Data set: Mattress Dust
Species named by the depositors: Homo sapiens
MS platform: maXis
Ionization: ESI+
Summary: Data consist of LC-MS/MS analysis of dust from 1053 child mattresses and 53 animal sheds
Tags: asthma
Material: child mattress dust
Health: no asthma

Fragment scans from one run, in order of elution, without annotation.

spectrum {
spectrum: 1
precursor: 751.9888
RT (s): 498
mz,rel. int.
133.086,580
144.076,356
166.090,598
177.110,1000
188.102,292
210.116,274
213.218,286
232.129,250
289.159,422
294.202,270
333.188,488
377.215,288
419.221,282
421.237,256
}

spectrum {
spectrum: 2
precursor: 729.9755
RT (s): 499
mz,rel. int.
133.087,914
144.077,289
166.087,481
177.113,1000
188.099,328
210.121,354
213.216,277
221.134,648
289.159,387
333.184,682
377.211,617
399.269,277
463.243,251
649.444,428
}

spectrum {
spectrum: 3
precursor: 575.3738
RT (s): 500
mz,rel. int.
371.163,28
575.374,1000
}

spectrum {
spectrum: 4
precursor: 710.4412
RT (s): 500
mz,rel. int.
133.086,133
144.076,80
166.087,55
177.111,84
213.220,45
289.157,48
331.169,38
333.184,102
419.223,40
707.359,74
707.448,109
708.367,42
708.458,65
710.439,1000
}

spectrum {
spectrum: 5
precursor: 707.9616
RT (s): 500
mz,rel. int.
97.104,273
124.085,302
133.085,1000
144.076,739
166.088,443
177.112,547
188.098,358
210.114,297
213.226,287
289.162,593
309.182,355
333.188,479
399.271,350
419.217,365
}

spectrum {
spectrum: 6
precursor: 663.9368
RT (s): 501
mz,rel. int.
133.086,782
144.076,1000
166.089,595
169.193,208
175.099,262
177.111,821
210.115,287
221.137,255
254.142,244
265.162,255
289.160,272
333.187,466
375.193,237
419.225,297
}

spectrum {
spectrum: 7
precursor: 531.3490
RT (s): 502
mz,rel. int.
530.314,51
531.347,1000
}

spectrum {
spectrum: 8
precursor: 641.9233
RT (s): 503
mz,rel. int.
133.086,386
144.077,215
155.100,170
166.087,281
177.113,274
210.117,169
221.138,269
333.185,197
375.190,186
377.213,240
419.230,170
561.388,228
639.403,1000
640.417,428
}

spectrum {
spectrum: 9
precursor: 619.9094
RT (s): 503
mz,rel. int.
124.077,192
133.085,1000
144.076,510
166.088,257
177.112,310
221.140,190
289.159,292
333.189,331
375.197,262
377.215,252
419.227,179
421.243,197
}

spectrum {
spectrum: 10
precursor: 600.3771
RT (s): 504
mz,rel. int.
133.089,44
144.076,83
166.087,70
177.110,52
289.161,45
333.189,28
507.263,24
597.376,49
600.377,1000
}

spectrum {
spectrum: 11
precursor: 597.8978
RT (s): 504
mz,rel. int.
133.086,293
144.078,126
166.092,153
177.111,102
188.102,73
289.161,107
333.187,180
375.195,79
377.206,117
419.218,90
421.227,74
435.213,76
595.382,1000
596.387,279
}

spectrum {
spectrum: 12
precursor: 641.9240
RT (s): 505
mz,rel. int.
133.090,40
177.109,59
476.275,62
639.407,1000
640.408,505
}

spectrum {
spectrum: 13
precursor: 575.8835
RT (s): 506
mz,rel. int.
133.086,786
144.078,648
166.089,905
177.113,656
188.101,764
209.115,446
247.203,576
289.164,1000
333.181,721
}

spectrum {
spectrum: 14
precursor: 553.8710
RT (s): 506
mz,rel. int.
133.086,138
144.079,90
166.086,81
177.114,173
199.089,101
221.136,122
243.113,80
289.162,84
333.189,72
377.210,69
551.356,1000
552.357,638
}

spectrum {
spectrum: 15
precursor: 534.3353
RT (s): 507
mz,rel. int.
177.111,43
289.161,43
377.215,53
531.326,42
531.362,48
531.838,72
532.342,49
534.334,1000
}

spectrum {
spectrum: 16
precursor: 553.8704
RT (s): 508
mz,rel. int.
177.112,39
199.091,36
465.243,44
551.352,1000
552.355,529
}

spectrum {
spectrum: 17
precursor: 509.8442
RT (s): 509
mz,rel. int.
111.042,26
127.039,23
133.084,40
144.080,39
177.114,32
188.103,25
377.213,24
381.188,21
397.170,20
421.221,41
507.327,1000
508.331,432
}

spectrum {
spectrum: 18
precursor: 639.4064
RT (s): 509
mz,rel. int.
639.404,1000
}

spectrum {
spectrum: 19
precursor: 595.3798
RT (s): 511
mz,rel. int.
594.355,53
595.379,1000
}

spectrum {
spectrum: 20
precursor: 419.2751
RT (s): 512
mz,rel. int.
142.059,24
155.067,17
293.135,48
294.132,22
297.277,105
298.280,80
333.162,25
419.274,1000
}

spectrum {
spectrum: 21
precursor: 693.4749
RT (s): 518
mz,rel. int.
693.031,9
693.474,1000
}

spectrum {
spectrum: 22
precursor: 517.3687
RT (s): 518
mz,rel. int.
474.184,40
517.370,1000
}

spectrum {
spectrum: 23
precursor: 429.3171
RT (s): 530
mz,rel. int.
311.292,120
312.298,33
324.323,15
429.317,1000
}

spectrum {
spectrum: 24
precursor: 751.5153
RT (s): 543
mz,rel. int.
751.513,1000
}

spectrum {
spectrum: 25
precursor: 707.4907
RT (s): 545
mz,rel. int.
707.487,1000
}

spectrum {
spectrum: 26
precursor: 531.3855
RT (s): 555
mz,rel. int.
531.385,1000
}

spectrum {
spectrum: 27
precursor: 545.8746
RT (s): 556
mz,rel. int.
133.086,595
144.077,807
166.089,855
177.111,527
188.101,366
221.132,329
333.186,1000
377.217,634
}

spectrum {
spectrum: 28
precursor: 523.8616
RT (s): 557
mz,rel. int.
124.082,291
133.086,987
144.078,363
166.090,352
177.111,1000
188.103,404
195.126,235
221.137,476
289.154,380
333.182,630
377.216,772
419.228,313
427.298,254
}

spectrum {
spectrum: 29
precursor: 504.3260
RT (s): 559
mz,rel. int.
115.968,28
133.088,63
144.075,27
166.086,30
177.110,81
221.140,29
289.162,48
333.186,34
377.207,58
378.210,31
481.262,28
501.372,26
502.364,42
504.325,1000
}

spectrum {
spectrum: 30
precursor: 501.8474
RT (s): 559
mz,rel. int.
102.071,353
133.087,958
144.076,933
146.094,330
177.113,1000
221.140,320
289.158,320
333.188,628
377.212,826
419.215,460
}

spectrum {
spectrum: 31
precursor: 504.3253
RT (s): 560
mz,rel. int.
133.086,62
144.078,54
333.188,88
419.241,73
501.336,53
501.380,88
504.324,1000
}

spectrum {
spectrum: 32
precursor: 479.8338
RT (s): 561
mz,rel. int.
131.076,325
133.087,897
144.076,1000
166.091,751
177.110,818
178.115,455
221.138,572
289.156,824
333.190,399
375.193,381
377.208,701
400.271,317
463.257,349
471.321,490
}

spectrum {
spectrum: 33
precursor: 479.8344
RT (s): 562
mz,rel. int.
133.085,1000
144.076,592
166.088,288
177.111,513
188.102,285
289.159,348
333.186,657
377.214,438
}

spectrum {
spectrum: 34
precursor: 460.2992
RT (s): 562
mz,rel. int.
333.185,76
460.298,1000
}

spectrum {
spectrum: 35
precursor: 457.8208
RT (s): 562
mz,rel. int.
133.088,734
177.113,1000
309.278,527
331.173,625
333.184,581
}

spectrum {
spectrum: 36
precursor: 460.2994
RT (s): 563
mz,rel. int.
177.108,75
437.230,80
460.299,1000
}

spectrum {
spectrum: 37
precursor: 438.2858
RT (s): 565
mz,rel. int.
437.229,187
438.283,1000
}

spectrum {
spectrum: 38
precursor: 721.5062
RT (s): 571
mz,rel. int.
133.085,15
721.505,1000
}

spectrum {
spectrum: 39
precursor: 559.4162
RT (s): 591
mz,rel. int.
309.274,70
559.415,1000
}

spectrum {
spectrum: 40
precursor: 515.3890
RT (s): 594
mz,rel. int.
283.262,50
515.390,1000
}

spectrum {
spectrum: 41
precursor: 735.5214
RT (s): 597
mz,rel. int.
735.520,1000
}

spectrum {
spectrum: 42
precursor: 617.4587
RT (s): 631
mz,rel. int.
615.428,18
617.459,1000
}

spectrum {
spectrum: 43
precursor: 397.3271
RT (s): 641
mz,rel. int.
352.396,53
397.327,1000
}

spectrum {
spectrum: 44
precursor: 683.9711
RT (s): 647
mz,rel. int.
133.087,854
144.075,788
175.099,370
177.112,1000
221.139,255
289.156,568
333.186,295
}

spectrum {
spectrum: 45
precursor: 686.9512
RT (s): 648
mz,rel. int.
144.077,82
166.091,82
177.110,57
188.104,56
686.950,1000
}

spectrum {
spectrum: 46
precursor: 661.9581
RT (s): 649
mz,rel. int.
131.070,392
144.076,835
166.088,626
177.110,1000
210.114,493
221.138,881
333.193,577
421.240,486
659.472,542
}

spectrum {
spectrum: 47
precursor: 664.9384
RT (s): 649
mz,rel. int.
133.089,60
166.089,90
177.112,58
188.104,55
469.345,67
664.936,1000
}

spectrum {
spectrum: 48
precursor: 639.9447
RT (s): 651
mz,rel. int.
133.085,1000
144.079,633
177.111,810
199.124,374
333.196,662
421.241,547
}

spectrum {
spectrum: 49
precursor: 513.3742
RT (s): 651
mz,rel. int.
512.393,50
513.374,1000
}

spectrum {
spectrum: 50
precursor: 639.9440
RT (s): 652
mz,rel. int.
133.085,1000
144.078,706
146.091,249
166.087,975
177.111,870
210.112,356
377.208,283
}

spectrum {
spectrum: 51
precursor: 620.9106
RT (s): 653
mz,rel. int.
144.076,101
166.089,82
177.111,117
188.104,74
221.137,84
333.185,56
613.327,59
620.911,1000
}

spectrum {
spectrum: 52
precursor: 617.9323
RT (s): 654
mz,rel. int.
133.086,458
144.074,244
166.088,498
177.112,1000
188.102,401
221.140,209
331.171,217
377.217,381
615.436,859
}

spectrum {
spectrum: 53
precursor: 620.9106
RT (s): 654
mz,rel. int.
133.088,111
144.077,123
166.092,67
333.183,58
377.214,88
620.911,1000
}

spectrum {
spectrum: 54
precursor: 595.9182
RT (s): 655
mz,rel. int.
133.086,1000
144.078,699
166.089,482
177.113,654
188.102,449
221.140,303
265.164,245
305.163,230
333.180,292
377.216,499
421.236,271
}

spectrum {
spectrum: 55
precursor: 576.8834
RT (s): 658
mz,rel. int.
133.087,103
166.090,129
177.111,113
377.214,130
576.882,1000
}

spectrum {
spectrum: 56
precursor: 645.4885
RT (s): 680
mz,rel. int.
643.471,21
645.487,1000
}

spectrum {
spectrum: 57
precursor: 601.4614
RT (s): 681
mz,rel. int.
601.461,1000
}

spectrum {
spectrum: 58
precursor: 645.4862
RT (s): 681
mz,rel. int.
643.470,71
645.488,1000
}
